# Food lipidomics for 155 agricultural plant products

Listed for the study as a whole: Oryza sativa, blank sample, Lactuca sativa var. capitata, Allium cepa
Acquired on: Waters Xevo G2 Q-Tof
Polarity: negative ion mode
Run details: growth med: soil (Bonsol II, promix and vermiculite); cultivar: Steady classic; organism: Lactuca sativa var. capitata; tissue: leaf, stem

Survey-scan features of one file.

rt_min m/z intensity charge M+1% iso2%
0.05 180.925 5.0e2 - - -
0.05 134.863 4.7e2 - - -
0.06 144.882 1.8e2 - - -
0.06 174.958 2.6e2 - - -
0.06 106.043 3.8e2 - - -
0.07 178.973 2.2e2 - - -
0.07 197.809 1.6e2 - - -
0.08 182.919 4.4e2 - - -
0.08 168.888 2.5e2 - - -
0.08 144.873 1.5e2 - - -
0.08 134.035 2.4e2 - - -
0.09 134.867 5.5e2 - - -
0.10 322.716 3.7e2 - - -
0.10 109.047 1.9e2 - - -
0.10 341.047 1.8e2 - - -
0.10 184.951 2.1e2 - - -
0.11 143.864 3.8e2 - - -
0.11 219.848 3.0e2 - - -
0.11 214.879 2.6e2 - - -
0.11 132.864 2.2e2 - - -
0.11 206.970 4.9e2 - - -
0.11 182.919 3.3e2 - - -
0.11 174.956 1.9e2 - - -
0.12 141.868 4.2e2 - - -
0.12 180.926 3.9e2 - - -
0.12 320.714 2.8e2 - - -
0.14 184.919 2.8e2 - - -
0.14 180.921 4.1e2 - - -
0.14 132.868 4.1e2 - - -
0.14 107.025 3.6e2 - - -
0.16 141.869 4.4e2 - - -
0.17 182.921 4.2e2 - - -
0.17 137.010 1.8e2 - - -
0.17 180.839 4.9e2 - - -
0.18 206.973 3.8e2 - - -
0.18 187.860 4.5e2 - - -
0.18 164.837 1.6e2 - - -
0.18 221.847 1.9e2 - - -
0.19 320.719 2.1e2 - - -
0.20 210.947 5.9e2 - - -
0.20 187.864 3.4e2 - - -
0.20 693.454 1.6e2 - - -
0.20 136.859 1.6e2 - - -
0.21 146.937 3.3e2 - - -
0.21 219.842 2.6e2 - - -
0.21 162.840 5.1e2 - - -
0.21 252.998 1.7e2 - - -
0.21 178.975 2.1e2 - - -
0.22 132.871 5.4e2 - - -
0.22 182.921 5.0e2 - - -
0.23 180.924 4.7e2 - - -
0.23 355.052 4.5e2 - - -
0.23 119.037 3.3e2 - - -
0.24 488.185 6.4e2 - - -
0.24 695.465 1.7e2 - - -
0.24 129.977 6.0e2 - - -
0.25 447.092 4.2e2 - - -
0.25 243.060 3.1e2 - - -
0.25 114.990 3.1e2 - - -
0.25 471.068 3.0e2 - - -
0.25 481.114 2.9e2 - - -
0.25 296.083 2.3e2 - - -
0.25 194.078 1.8e2 - - -
0.25 428.176 4.4e2 - - -
0.25 340.062 2.9e2 - - -
0.25 430.128 2.8e2 - - -
0.25 127.003 2.7e2 - - -
0.25 623.171 2.3e2 - - -
0.26 275.095 6.4e2 - - -
0.26 447.129 5.1e2 - - -
0.26 442.179 3.9e2 - - -
0.26 131.034 3.7e2 - - -
0.26 119.034 3.6e2 - - -
0.26 145.060 2.6e2 - - -
0.26 619.132 2.2e2 - - -
0.26 666.135 2.2e2 - - -
0.26 222.078 2.2e2 - - -
0.26 259.092 1.6e2 - - -
0.26 161.047 5.9e2 - - -
0.26 431.192 4.4e2 - - -
0.26 313.117 2.4e2 - - -
0.26 495.243 2.2e2 - - -
0.26 519.079 1.5e2 - - -
0.27 145.014 6.8e2 - - -
0.27 134.045 4.8e2 - - -
0.27 411.100 4.0e2 - - -
0.27 685.216 3.3e2 - - -
0.27 425.077 3.1e2 - - -
0.27 343.119 3.1e2 - - -
0.27 182.973 2.4e2 - - -
0.27 482.120 2.0e2 - - -
0.27 488.196 5.3e2 - - -
0.27 115.002 4.1e2 - - -
0.27 145.950 3.5e2 - - -
0.28 411.144 4.7e2 - - -
0.28 138.024 3.7e2 - - -
0.28 203.079 2.1e2 - - -
0.29 367.106 4.7e2 - - -
0.29 433.211 2.0e2 - - -
0.29 387.117 4.3e2 - - -
0.29 253.091 4.0e2 - - -
0.30 174.016 5.5e2 - - -
0.30 111.009 5.4e2 - - -
0.30 168.037 3.2e2 - - -
0.30 430.121 2.5e2 - - -
0.30 449.234 2.0e2 - - -
0.31 423.079 4.2e2 - - -
0.31 215.106 3.0e2 - - -
0.31 584.152 1.7e2 - - -
0.32 315.045 1.6e2 - - -
0.33 229.143 5.1e2 - - -
0.33 425.085 4.0e2 - - -
0.33 208.987 3.5e2 - - -
0.33 377.083 3.1e2 - - -
0.33 206.116 2.8e2 - - -
0.33 102.951 2.1e2 - - -
0.33 180.841 6.6e2 - - -
0.33 644.166 6.4e2 - - -
0.33 617.153 3.8e2 - - -
0.33 215.034 2.6e2 - - -
0.33 258.091 2.3e2 - - -
0.33 182.922 3.7e2 - - -
0.33 465.237 2.3e2 - - -
0.33 486.222 2.1e2 - - -
0.34 430.114 1.8e2 - - -
0.34 413.179 5.4e2 - - -
0.34 422.215 4.8e2 - - -
0.34 623.185 2.6e2 - - -
0.34 619.148 1.6e2 - - -
0.35 423.226 5.0e2 - - -
0.35 449.241 4.8e2 - - -
0.35 453.121 4.3e2 - - -
0.36 320.714 3.0e2 - - -
0.36 178.977 2.8e2 - - -
0.36 210.945 1.8e2 - - -
0.36 136.861 1.8e2 - - -
0.37 324.708 2.5e2 - - -
0.37 206.125 2.7e2 - - -
0.37 187.864 2.5e2 - - -
0.37 162.838 3.6e2 - - -
0.37 187.859 3.5e2 - - -
0.37 206.964 2.2e2 - - -
0.38 144.880 1.8e2 - - -
0.39 252.996 2.8e2 - - -
0.39 328.216 4.4e2 - - -
0.39 227.132 3.0e2 - - -
0.40 136.864 4.7e2 - - -
0.40 232.765 3.8e2 - - -
0.41 190.928 6.8e2 - - -
0.41 102.949 3.4e2 - - -
0.41 184.917 2.9e2 - - -
0.41 178.977 2.4e2 - - -
0.41 571.218 1.8e2 - - -
0.41 459.007 1.7e2 - - -
0.42 137.007 1.7e2 - - -
0.43 183.140 4.0e2 - - -
0.44 210.952 4.6e2 - - -
0.44 313.070 2.3e2 - - -
0.45 210.946 3.7e2 - - -
0.45 303.045 3.2e2 - - -
0.46 215.159 4.1e2 - - -
0.46 341.046 2.4e2 - - -
0.47 195.138 4.9e2 - - -
0.47 143.864 1.8e2 - - -
0.48 206.972 2.8e2 - - -
0.48 189.859 2.6e2 - - -
0.49 168.886 2.2e2 - - -
0.50 338.019 3.1e2 - - -
0.50 379.108 2.8e2 - - -
0.50 276.739 2.2e2 - - -
0.51 134.033 1.8e2 - - -
0.52 283.060 1.6e2 - - -
0.53 162.838 4.3e2 - - -
0.53 221.842 2.5e2 - - -
0.54 164.839 3.8e2 - - -
0.54 144.879 3.6e2 - - -
0.54 142.883 2.4e2 - - -
0.54 182.957 2.1e2 - - -
0.54 278.734 1.8e2 - - -
0.54 206.977 3.8e2 - - -
0.54 187.859 5.0e2 - - -
0.54 137.011 3.5e2 - - -
0.55 299.009 3.1e2 - - -
0.55 180.927 5.0e2 - - -
0.55 320.721 4.0e2 - - -
0.55 215.164 3.0e2 - - -
0.55 295.036 2.4e2 - - -
0.56 252.993 3.1e2 - - -
0.56 219.849 2.5e2 - - -
0.57 210.951 5.8e2 - - -
0.57 132.869 3.2e2 - - -
0.58 182.924 3.9e2 - - -
0.58 141.866 2.4e2 - - -
0.58 168.888 1.6e2 - - -
0.58 180.922 3.0e2 - - -
0.58 141.869 2.7e2 - - -
0.58 341.051 2.7e2 - - -
0.58 195.814 2.3e2 - - -
0.58 137.007 1.9e2 - - -
0.58 143.865 1.8e2 - - -
0.59 189.859 2.8e2 - - -
0.59 197.806 3.0e2 - - -
0.60 529.301 3.7e2 - - -
0.60 162.837 3.9e2 - - -
0.60 134.863 2.9e2 - - -
0.61 206.973 4.5e2 - - -
0.61 239.073 2.2e2 - - -
0.62 180.838 6.3e2 - - -
0.62 178.977 2.2e2 - - -
0.62 320.712 3.2e2 - - -
0.62 256.952 1.7e2 - - -
0.62 164.834 1.6e2 - - -
0.63 123.058 1.8e2 - - -
0.63 195.811 1.6e2 - - -
0.64 253.000 2.4e2 - - -
0.64 136.861 2.1e2 - - -
0.64 182.919 3.2e2 - - -
0.64 106.042 2.1e2 - - -
0.65 189.856 3.3e2 - - -
0.66 160.843 5.4e2 - - -
0.66 162.840 4.7e2 - - -
0.66 137.007 1.6e2 - - -
0.68 293.177 6.8e2 - - -
0.68 182.922 3.8e2 - - -
0.68 295.041 2.0e2 - - -
0.69 205.933 2.9e2 - - -
0.69 189.856 2.6e2 - - -
0.69 320.716 2.0e2 - - -
0.69 184.949 1.9e2 - - -
0.69 143.866 4.0e2 - - -
0.69 109.038 2.9e2 - - -
0.70 210.951 5.6e2 - - -
0.70 180.923 4.9e2 - - -
0.70 214.880 2.9e2 - - -
0.70 187.860 5.4e2 - - -
0.70 341.050 2.9e2 - - -
0.70 134.034 2.3e2 - - -
0.72 322.711 1.6e2 - - -
0.72 176.840 7.0e2 - - -
0.72 671.470 2.0e2 - - -
0.73 134.866 5.7e2 - - -
0.73 252.999 2.2e2 - - -
0.73 168.887 1.8e2 - - -
0.73 182.923 4.9e2 - - -
0.74 132.868 5.9e2 - - -
0.74 164.838 2.2e2 - - -
0.74 136.864 2.8e2 - - -
0.75 294.183 2.3e2 - - -
0.75 123.059 1.6e2 - - -
0.75 210.896 1.6e2 - - -
0.76 210.950 5.8e2 - - -
0.76 109.038 3.7e2 - - -
0.76 141.869 2.8e2 - - -
0.76 295.042 2.0e2 - - -
0.77 195.813 2.2e2 - - -
0.77 253.000 1.7e2 - - -
0.78 219.846 2.8e2 - - -
0.78 142.883 2.4e2 - - -
0.78 341.049 3.4e2 - - -
0.78 136.864 1.7e2 - - -
0.78 293.176 3.6e2 - - -
0.78 143.866 3.5e2 - - -
0.79 182.921 2.3e2 - - -
0.80 197.806 2.9e2 - - -
0.80 256.956 1.9e2 - - -
0.81 206.968 2.8e2 - - -
0.81 137.009 2.7e2 - - -
0.81 210.949 4.1e2 - - -
0.81 299.002 1.5e2 - - -
0.82 141.866 2.8e2 - - -
0.82 160.842 5.4e2 - - -
0.83 189.860 4.6e2 - - -
0.83 162.840 5.5e2 - - -
0.83 671.457 2.6e2 - - -
0.84 164.833 1.8e2 - - -
0.84 182.953 3.0e2 - - -
0.84 206.974 2.7e2 - - -
0.84 102.947 1.8e2 - - -
0.85 189.855 5.9e2 - - -
0.85 197.807 2.8e2 - - -
0.85 320.720 2.4e2 - - -
0.86 141.869 3.8e2 - - -
0.86 134.867 4.7e2 - - -
0.86 195.813 1.9e2 - - -
0.87 144.882 3.0e2 - - -
0.88 299.003 1.7e2 - - -
0.89 210.951 5.0e2 - - -
0.89 132.869 4.7e2 - - -
0.89 182.920 3.3e2 - - -
0.89 199.803 1.9e2 - - -
0.89 187.860 5.9e2 - - -
0.89 178.977 3.1e2 - - -
0.90 109.041 5.6e2 - - -
0.90 160.839 4.3e2 - - -
0.90 221.841 2.6e2 - - -
0.90 257.818 2.2e2 - - -
0.90 180.839 7.1e2 - - -
0.90 194.083 2.2e2 - - -
0.92 164.837 1.6e2 - - -
0.92 197.810 3.2e2 - - -
0.92 168.887 3.2e2 - - -
0.92 324.712 1.9e2 - - -
0.93 195.809 2.1e2 - - -
0.93 123.054 1.8e2 - - -
0.94 180.924 4.1e2 - - -
0.94 253.001 3.4e2 - - -
0.94 187.862 5.8e2 - - -
0.94 322.713 2.1e2 - - -
0.95 341.051 2.1e2 - - -
0.95 143.863 1.8e2 - - -
0.95 210.951 5.6e2 - - -
0.95 265.155 2.7e2 - - -
0.95 107.025 2.4e2 - - -
0.97 162.838 5.0e2 - - -
0.97 261.893 1.9e2 - - -
0.97 168.890 2.0e2 - - -
0.97 695.468 2.0e2 - - -
0.98 197.809 2.7e2 - - -
0.98 252.999 2.1e2 - - -
0.99 195.804 2.5e2 - - -
0.99 141.869 4.2e2 - - -
0.99 137.011 1.6e2 - - -
0.99 136.866 1.5e2 - - -
1.01 143.866 3.1e2 - - -
1.01 164.838 2.3e2 - - -
1.01 210.949 6.7e2 - - -
1.02 295.047 1.8e2 - - -
1.02 162.840 4.4e2 - - -
1.02 693.441 2.2e2 - - -
1.03 168.888 3.6e2 - - -
1.03 180.928 3.4e2 - - -
1.03 189.860 3.4e2 - - -
1.03 144.884 2.4e2 - - -
1.03 182.924 1.9e2 - - -
1.03 178.976 3.3e2 - - -
1.03 124.053 1.7e2 - - -
1.04 671.455 4.1e2 - - -
1.04 322.718 3.5e2 - - -
1.04 299.001 1.8e2 - - -
1.04 219.843 5.2e2 - - -
1.04 134.867 3.5e2 - - -
1.04 132.871 3.4e2 - - -
1.04 106.039 1.8e2 - - -
1.05 210.954 6.7e2 - - -
1.05 182.921 3.3e2 - - -
1.05 197.809 2.5e2 - - -
1.06 320.718 2.9e2 - - -
1.06 206.973 2.7e2 - - -
1.06 257.825 1.6e2 - - -
1.08 146.938 1.7e2 - - -
1.08 148.053 2.4e2 - - -
1.08 178.981 1.9e2 - - -
1.09 164.840 1.8e2 - - -
1.09 143.863 2.9e2 - - -
1.10 182.920 3.8e2 - - -
1.10 322.713 2.1e2 - - -
1.10 143.868 1.8e2 - - -
1.11 162.838 4.2e2 - - -
1.11 134.866 4.1e2 - - -
1.11 136.864 1.6e2 - - -
1.11 168.889 3.2e2 - - -
1.11 195.814 2.1e2 - - -
1.11 180.842 6.3e2 - - -
1.11 298.999 2.2e2 - - -
1.12 194.081 2.3e2 - - -
1.12 214.887 2.0e2 - - -
1.13 132.868 2.9e2 - - -
1.13 144.882 4.7e2 - - -
1.13 322.721 1.8e2 - - -
1.13 182.915 2.3e2 - - -
1.13 178.976 2.0e2 - - -
1.13 256.960 1.9e2 - - -
1.14 180.928 2.4e2 - - -
1.14 124.051 1.6e2 - - -
1.15 309.179 2.2e2 - - -
1.15 164.838 2.1e2 - - -
1.15 182.954 1.6e2 - - -
1.16 293.217 3.6e2 - - -
1.16 134.867 3.0e2 - - -
1.16 109.042 6.2e2 - - -
1.17 221.841 3.2e2 - - -
1.17 187.862 7.1e2 - - -
1.18 295.047 1.6e2 - - -
1.18 195.810 2.1e2 - - -
1.18 219.843 5.2e2 - - -
1.18 109.042 5.2e2 - - -
1.18 106.042 2.0e2 - - -
1.18 168.888 1.9e2 - - -
1.19 134.866 4.3e2 - - -
1.20 109.044 4.4e2 - - -
1.20 180.927 3.4e2 - - -
1.20 132.869 2.7e2 - - -
1.20 322.721 1.9e2 - - -
1.20 142.883 1.7e2 - - -
1.21 252.997 2.7e2 - - -
1.21 182.924 2.8e2 - - -
1.21 320.723 2.8e2 - - -
1.21 144.883 2.0e2 - - -
1.22 723.381 2.4e2 - - -
1.22 174.960 1.8e2 - - -
